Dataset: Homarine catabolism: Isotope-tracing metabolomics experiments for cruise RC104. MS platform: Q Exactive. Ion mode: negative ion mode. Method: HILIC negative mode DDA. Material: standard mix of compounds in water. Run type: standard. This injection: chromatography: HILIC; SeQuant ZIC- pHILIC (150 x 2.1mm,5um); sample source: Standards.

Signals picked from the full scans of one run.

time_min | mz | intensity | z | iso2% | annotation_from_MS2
0.06 | 61.987 | 5.6e6 | - | - |
0.06 | 209.948 | 2.0e5 | - | - |
0.10 | 61.115 | 1.3e5 | - | - |
0.15 | 61.017 | 1.5e5 | - | - |
0.16 | 107.035 | 1.4e5 | - | - |
0.35 | 61.001 | 1.1e5 | - | - |
0.38 | 66.008 | 1.3e5 | - | - |
0.38 | 121.051 | 1.1e5 | - | - |
0.38 | 122.035 | 8.7e4 | - | - |
0.38 | 124.050 | 8.4e4 | - | - |
0.38 | 95.024 | 7.3e4 | - | - |
0.40 | 61.017 | 1.3e5 | - | - |
0.47 | 214.081 | 1.5e5 | - | - |
0.61 | 61.017 | 1.1e5 | - | - |
0.77 | 141.000 | 7.6e4 | - | - |
0.80 | 145.051 | 8.5e4 | - | - |
0.80 | 107.043 | 8.4e4 | - | - |
0.82 | 61.001 | 1.1e5 | - | - |
0.86 | 61.115 | 8.1e4 | - | - |
0.93 | 61.017 | 9.5e4 | - | - |
1.06 | 61.000 | 1.0e5 | - | - |
1.21 | 61.017 | 1.4e5 | - | - |
1.23 | 214.081 | 1.3e5 | - | - |
1.23 | 325.184 | 7.7e4 | 1 | - |
1.25 | 61.115 | 8.4e4 | - | - |
1.31 | 311.169 | 1.4e5 | - | - |
1.31 | 298.943 | 1.3e5 | - | - |
1.40 | 61.017 | 8.8e4 | - | - |
1.43 | 214.080 | 1.1e5 | - | - |
1.47 | 171.138 | 1.0e5 | - | - |
1.51 | 106.040 | 1.5e6 | 1 | - |
1.51 | 157.122 | 7.3e5 | 1 | - |
1.51 | 109.040 | 1.9e5 | 1 | - |
1.51 | 107.035 | 1.9e5 | - | - |
1.51 | 82.040 | 1.7e5 | - | - |
1.51 | 132.056 | 1.3e5 | - | - |
1.51 | 92.024 | 1.1e5 | - | - |
1.51 | 145.051 | 8.5e4 | - | - |
1.60 | 143.107 | 6.8e5 | 1 | - |
1.66 | 181.050 | 2.6e6 | 1 | 1 |
1.66 | 91.018 | 1.5e5 | 1 | - |
1.68 | 135.008 | 3.7e6 | 1 | 1 |
1.68 | 61.017 | 1.1e5 | - | - |
1.68 | 153.018 | 8.7e4 | - | - |
1.68 | 96.976 | 6.9e4 | - | - |
1.74 | 129.091 | 4.0e5 | 1 | - |
1.81 | 112.984 | 7.1e6 | 1 | - |
1.81 | 68.994 | 2.8e5 | - | - |
1.81 | 200.962 | 1.7e5 | - | - |
1.83 | 61.016 | 1.4e5 | - | - |
1.83 | 147.084 | 7.9e4 | - | - |
1.85 | 141.000 | 7.2e4 | - | - |
1.89 | 61.001 | 1.4e5 | - | - |
1.89 | 214.081 | 1.1e5 | - | - |
1.95 | 514.284 | 5.6e6 | 1 | 4 |
1.97 | 536.266 | 9.2e4 | 1 | - |
2.00 | 115.075 | 3.0e6 | 1 | - |
2.06 | 61.115 | 1.2e5 | - | - |
2.08 | 61.017 | 2.2e5 | - | - |
2.10 | 196.028 | 2.1e5 | - | - |
2.12 | 61.017 | 2.1e5 | - | - |
2.12 | 61.001 | 1.4e5 | - | - |
2.16 | 141.000 | 8.0e4 | - | - |
2.29 | 91.021 | 3.2e5 | - | - |
2.31 | 146.965 | 1.4e5 | - | - |
2.36 | 101.060 | 1.5e6 | 1 | - |
2.38 | 152.996 | 2.0e5 | - | - |
2.40 | 106.040 | 1.3e6 | 1 | - |
2.40 | 121.028 | 1.2e6 | 1 | - |
2.40 | 107.035 | 6.9e5 | - | - |
2.40 | 109.040 | 3.9e5 | - | - |
2.40 | 132.056 | 3.0e5 | - | - |
2.40 | 91.029 | 2.3e5 | - | - |
2.40 | 121.051 | 2.0e5 | - | - |
2.40 | 133.051 | 1.7e5 | - | - |
2.40 | 122.035 | 1.5e5 | - | - |
2.40 | 134.035 | 1.5e5 | - | - |
2.40 | 145.051 | 1.5e5 | - | - |
2.40 | 163.062 | 1.4e5 | - | - |
2.40 | 120.056 | 1.4e5 | - | - |
2.40 | 92.024 | 1.4e5 | - | - |
2.40 | 148.051 | 1.4e5 | - | - |
2.40 | 131.035 | 1.3e5 | - | - |
2.40 | 156.029 | 1.3e5 | - | - |
2.40 | 118.040 | 9.7e4 | - | - |
2.40 | 95.024 | 8.2e4 | - | - |
2.40 | 150.066 | 8.0e4 | - | - |
2.40 | 105.045 | 7.8e4 | - | - |
2.40 | 108.055 | 7.6e4 | - | - |
2.40 | 130.040 | 7.0e4 | - | - |
2.40 | 124.050 | 7.0e4 | - | - | C5H6N3O-
2.43 | 144.066 | 6.9e6 | 1 | - |
2.43 | 166.048 | 9.0e4 | - | - |
2.43 | 74.993 | 8.6e4 | - | - |
2.43 | 100.076 | 7.7e4 | - | - |
2.45 | 61.017 | 1.5e5 | - | - |
2.45 | 74.023 | 1.1e5 | - | - |
2.45 | 90.970 | 8.2e4 | - | - |
2.53 | 61.017 | 1.1e5 | - | - |
2.57 | 214.081 | 1.3e5 | - | - |
